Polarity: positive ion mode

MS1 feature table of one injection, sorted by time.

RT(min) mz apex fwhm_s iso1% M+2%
5.61 141.958 3.8e1 4 - -
5.61 158.002 2.9e1 5 - -
5.61 115.965 1.7e1 11 - -
5.63 741.238 9.1e0 6 - -
5.63 112.514 7.1e0 2 - -
5.63 139.022 7.1e0 13 - -
5.64 143.040 7.1e0 4 - -
5.65 468.229 3.2e1 4 - -
5.65 114.973 1.4e1 11 - -
5.66 111.516 8.1e0 7 - -
5.67 141.962 3.9e1 5 - -
5.68 102.012 1.4e1 3 - -
5.69 112.018 3.6e1 10 - -
5.69 159.964 1.8e1 8 - -
5.69 143.967 6.9e0 3 - -
5.71 186.960 4.7e1 9 - -
5.72 115.964 1.5e1 6 - -
5.72 768.302 8.1e0 2 - -
5.73 141.958 4.1e1 7 - -
5.75 285.172 1.4e1 5 - -
5.76 493.121 2.0e1 4 - -
5.76 171.997 1.9e1 12 - -
5.76 143.035 8.1e0 4 - -
5.78 158.001 3.0e1 4 - -
5.78 236.936 1.1e1 4 - -
5.80 331.078 5.1e1 5 - -
5.81 430.000 1.8e1 5 - -
5.83 580.139 3.4e1 4 - -
5.83 112.961 1.4e1 4 - -
5.83 158.006 2.2e1 3 - -
5.84 112.015 3.1e1 7 - -
5.84 169.978 2.1e1 7 - -
5.85 114.968 1.4e1 6 - -
5.85 1211.096 7.1e0 5 - -
5.86 982.791 2.4e1 4 - -
5.86 156.969 1.2e1 3 - -
5.86 143.958 1.0e1 6 - -
5.88 1429.207 2.2e1 4 - -
5.88 154.993 1.9e1 5 - -
5.88 1055.445 7.1e0 3 - -
